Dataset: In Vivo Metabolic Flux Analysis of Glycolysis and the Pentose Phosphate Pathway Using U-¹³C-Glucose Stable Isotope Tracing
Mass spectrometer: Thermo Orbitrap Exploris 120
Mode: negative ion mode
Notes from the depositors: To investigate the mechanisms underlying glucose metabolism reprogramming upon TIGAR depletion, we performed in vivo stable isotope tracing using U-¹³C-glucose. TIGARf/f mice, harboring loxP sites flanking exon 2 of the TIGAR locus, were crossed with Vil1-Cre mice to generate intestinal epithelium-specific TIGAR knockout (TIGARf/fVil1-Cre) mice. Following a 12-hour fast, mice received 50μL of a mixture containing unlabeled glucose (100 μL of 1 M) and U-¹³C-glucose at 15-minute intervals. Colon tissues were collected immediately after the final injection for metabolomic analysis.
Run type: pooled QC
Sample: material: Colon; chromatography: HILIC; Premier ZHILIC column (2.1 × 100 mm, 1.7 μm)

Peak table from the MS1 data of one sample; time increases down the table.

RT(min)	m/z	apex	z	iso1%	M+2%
1.29	341.0391	2.5e5	-	-	-
1.29	591.1170	2.1e5	1	22	-
1.29	525.0877	1.6e6	1	19	5
1.29	153.0306	1.4e6	1	6	-
1.29	509.1137	1.1e6	1	20	-
1.29	168.9894	4.9e5	-	-	-
1.29	82.0298	3.8e5	-	-	-
1.29	607.0913	3.1e5	1	29	-
1.29	182.0459	2.6e5	1	21	-
1.29	158.9391	2.6e5	-	-	-
1.29	322.9884	2.4e5	-	-	-
1.29	585.0997	2.0e5	-	-	-
1.30	325.0528	1.9e6	1	12	15
1.30	152.0353	1.4e6	1	8	6
1.30	265.1479	4.4e5	1	15	-
1.30	203.0866	4.1e5	-	-	-
1.30	791.1400	2.3e5	1	45	-
1.30	228.0514	1.1e6	1	13	-
1.30	202.0788	8.1e5	-	-	-
1.30	80.9652	3.9e5	-	-	-
1.30	80.9168	3.4e5	-	-	-
1.30	132.0303	2.4e5	-	-	-
1.31	153.0306	1.2e6	-	-	-
1.31	177.0339	9.5e5	1	8	-
1.31	101.0608	3.0e5	-	-	-
1.31	324.9864	2.8e5	1	15	-
1.31	181.9951	3.2e5	-	-	-
1.31	435.0205	2.4e5	-	-	-
1.31	401.0827	1.1e6	1	18	-
1.31	417.0567	9.2e5	1	16	11
1.31	483.0731	2.2e5	-	-	-
1.32	192.0666	3.0e5	-	-	-
1.32	379.1007	9.5e5	1	19	-
1.32	342.9874	8.2e5	1	11	-
1.32	124.0074	3.4e5	-	-	-
1.33	112.0517	5.8e5	1	9	-
1.33	117.9287	3.2e5	-	-	-
1.33	92.0254	1.0e6	1	5	-
1.33	136.0283	5.8e5	1	8	-
1.33	218.0225	2.7e5	1	18	14
1.34	369.0378	3.2e5	1	15	-
1.34	309.0257	1.2e6	1	13	-
1.34	219.0194	3.5e5	1	10	-
1.34	326.9895	3.1e5	1	14	43
1.34	121.0295	2.5e5	-	-	-
1.35	234.9565	1.6e6	1	6	3
1.35	220.0088	1.2e6	1	6	-
1.35	85.0043	3.8e5	-	-	-
1.35	192.9898	2.7e5	-	-	-
1.35	327.9874	2.2e5	1	15	-
1.35	146.9660	5.3e5	-	-	-
1.35	235.9827	2.2e5	-	-	-
1.36	112.0517	8.9e5	-	-	-
1.36	232.9993	2.9e5	1	12	-
1.36	391.0158	2.6e5	1	19	22
1.36	112.0404	3.0e5	-	-	-
1.36	121.0296	2.8e5	1	9	-
1.36	128.0354	2.1e5	-	-	-
1.37	299.0250	4.0e5	1	12	-
1.37	250.9722	2.7e5	-	-	-
1.37	251.9700	2.7e5	-	-	-
1.38	202.0723	1.9e6	1	8	1
1.38	154.9475	9.1e5	-	-	-
1.38	112.0406	8.6e5	1	5	-
1.38	238.0490	6.4e5	1	10	32
1.38	128.0355	3.2e5	-	-	-
1.38	251.0788	2.3e5	1	13	-
1.39	172.9581	6.3e5	-	-	-
1.39	196.9945	3.1e5	-	-	-
1.39	236.9923	4.5e5	1	15	-
1.39	254.9486	3.0e5	-	-	-
1.40	110.9759	1.4e6	-	-	-
1.40	141.0170	6.0e5	-	-	-
1.40	112.0517	4.7e5	-	-	-
1.41	146.9661	5.0e5	-	-	-
1.42	85.0043	3.7e5	-	-	-
1.43	194.9059	2.4e5	-	-	-
1.43	245.0780	2.2e5	1	12	-
1.45	146.9660	8.0e5	-	-	-
1.45	131.0714	5.8e5	1	8	-
1.46	99.0087	3.1e5	-	-	-
1.47	168.9894	3.1e5	-	-	-
1.47	117.0558	4.1e5	1	6	-
1.48	173.0092	7.6e5	-	-	-
1.48	85.0043	4.6e5	-	-	-
1.49	112.0517	4.8e5	-	-	-
1.50	208.9859	2.2e5	1	10	32
1.50	99.0088	8.5e5	1	4	-
1.50	290.9451	6.5e5	-	-	-
1.51	173.0092	1.4e6	1	7	1
1.51	226.9964	1.2e6	1	7	33
1.51	111.0088	3.1e5	1	6	-
1.51	112.9881	3.0e5	-	-	-
1.51	134.0472	2.5e5	-	-	-
1.51	153.0670	2.5e5	-	-	-
1.51	191.0197	2.5e5	-	-	-
1.51	295.0787	2.3e5	1	10	14
1.53	112.0517	4.5e5	-	-	-
1.53	161.9136	2.5e5	-	-	-
1.53	334.9780	7.6e5	1	7	42
